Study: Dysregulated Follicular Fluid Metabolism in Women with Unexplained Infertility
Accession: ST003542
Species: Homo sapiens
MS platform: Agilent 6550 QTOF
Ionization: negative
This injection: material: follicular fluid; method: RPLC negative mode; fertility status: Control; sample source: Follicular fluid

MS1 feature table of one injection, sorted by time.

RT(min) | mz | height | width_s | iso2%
10.26 | 316.984 | 3.0e3 | 50 | -
10.26 | 170.983 | 2.5e3 | 100 | -
10.26 | 530.992 | 2.5e3 | 73 | -
10.26 | 330.985 | 2.4e3 | 111 | -
10.26 | 614.438 | 2.4e3 | 47 | -
10.26 | 366.986 | 2.4e3 | 112 | -
10.26 | 290.985 | 2.3e3 | 57 | -
10.26 | 378.987 | 2.3e3 | 99 | -
10.26 | 350.990 | 2.2e3 | 80 | -
10.26 | 544.999 | 2.1e3 | 104 | -
10.26 | 372.991 | 2.1e3 | 96 | -
10.26 | 284.989 | 2.1e3 | 135 | -
10.26 | 348.990 | 2.1e3 | 21 | -
10.26 | 679.440 | 2.0e3 | 14 | -
10.26 | 252.986 | 2.0e3 | 96 | -
10.26 | 352.984 | 2.0e3 | 72 | -
10.26 | 558.998 | 2.0e3 | 58 | -
10.26 | 582.432 | 2.0e3 | 17 | -
10.26 | 272.990 | 1.9e3 | 99 | -
10.26 | 364.987 | 1.9e3 | 88 | -
10.26 | 314.987 | 1.9e3 | 65 | -
10.26 | 442.995 | 1.9e3 | 31 | -
10.26 | 232.981 | 1.8e3 | 24 | -
10.26 | 402.987 | 1.8e3 | 96 | -
10.26 | 554.997 | 1.7e3 | 70 | -
10.26 | 414.990 | 1.6e3 | 107 | -
10.32 | 254.983 | 3.0e3 | 123 | -
10.32 | 627.414 | 2.9e3 | 30 | -
10.32 | 180.985 | 2.9e3 | 96 | -
10.32 | 478.383 | 2.7e3 | 15 | -
10.32 | 295.220 | 2.7e3 | 42 | -
10.32 | 158.842 | 2.4e3 | 37 | -
10.32 | 398.991 | 2.3e3 | 96 | -
10.32 | 286.988 | 2.3e3 | 74 | -
10.32 | 240.986 | 2.2e3 | 122 | -
10.32 | 260.990 | 2.1e3 | 38 | -
10.32 | 592.996 | 2.0e3 | 44 | -
10.32 | 598.993 | 1.9e3 | 38 | -
10.32 | 673.409 | 1.9e3 | 15 | -
10.32 | 508.993 | 1.9e3 | 47 | -
10.32 | 486.995 | 1.9e3 | 41 | -
10.32 | 528.995 | 1.8e3 | 30 | -
10.32 | 540.992 | 1.7e3 | 56 | -
10.39 | 675.418 | 3.2e3 | 15 | -
10.39 | 264.985 | 3.0e3 | 104 | -
10.39 | 720.342 | 2.6e3 | 15 | -
10.39 | 627.502 | 2.1e3 | 33 | -
10.39 | 566.994 | 1.8e3 | 21 | -
10.39 | 314.983 | 1.6e3 | 28 | -
10.45 | 689.447 | 4.2e3 | 17 | -
10.45 | 479.394 | 4.1e3 | 24 | -
10.45 | 663.437 | 3.7e3 | 17 | -
10.45 | 651.504 | 3.3e3 | 24 | -
10.45 | 681.455 | 3.0e3 | 32 | -
10.45 | 464.991 | 1.9e3 | 48 | -
10.45 | 526.989 | 1.9e3 | 56 | -
10.45 | 282.981 | 1.8e3 | 24 | -
10.45 | 620.464 | 1.8e3 | 30 | -
10.45 | 604.997 | 1.8e3 | 69 | -
10.45 | 442.988 | 1.6e3 | 46 | -
10.51 | 683.451 | 3.6e3 | 20 | -
10.51 | 685.456 | 3.2e3 | 17 | -
10.51 | 612.435 | 3.1e3 | 17 | -
10.60 | 218.025 | 3.4e3 | 20 | -
10.60 | 507.429 | 3.1e3 | 21 | -
10.60 | 262.031 | 2.4e3 | 17 | -
10.60 | 286.985 | 2.2e3 | 30 | -
10.60 | 146.862 | 2.2e3 | 42 | -
10.60 | 630.995 | 1.7e3 | 46 | -
10.60 | 656.996 | 1.5e3 | 17 | -
10.60 | 644.994 | 1.4e3 | 33 | -
10.66 | 592.199 | 3.9e3 | 17 | -
10.66 | 219.020 | 2.8e3 | 17 | -
10.66 | 634.497 | 2.6e3 | 26 | -
10.66 | 144.865 | 2.2e3 | 42 | -
10.66 | 624.405 | 2.1e3 | 22 | -
10.66 | 382.989 | 2.0e3 | 64 | -
10.66 | 408.986 | 1.9e3 | 28 | -
10.66 | 474.994 | 1.8e3 | 26 | -
10.66 | 542.993 | 1.7e3 | 17 | -
10.66 | 154.988 | 1.5e3 | 22 | -
10.73 | 834.523 | 3.0e3 | 21 | -
10.73 | 451.315 | 2.5e3 | 20 | -
10.73 | 626.417 | 2.3e3 | 17 | -
10.73 | 383.343 | 2.2e3 | 29 | -
10.73 | 810.512 | 1.9e3 | 17 | -
10.73 | 428.987 | 1.7e3 | 26 | -
10.73 | 410.989 | 1.7e3 | 50 | -
10.73 | 610.996 | 1.3e3 | 24 | -
10.80 | 951.557 | 3.5e3 | 17 | -
10.80 | 483.278 | 2.4e3 | 52 | -
10.80 | 544.992 | 1.7e3 | 40 | -
10.88 | 761.515 | 3.5e3 | 45 | -
10.88 | 798.505 | 3.0e3 | 16 | -
10.88 | 643.460 | 2.6e3 | 28 | -
10.94 | 814.505 | 4.2e3 | 16 | -
10.94 | 815.521 | 3.4e3 | 16 | -
11.00 | 474.351 | 4.1e3 | 19 | -
11.00 | 479.346 | 3.2e3 | 15 | -
11.00 | 491.313 | 1.7e3 | 15 | -
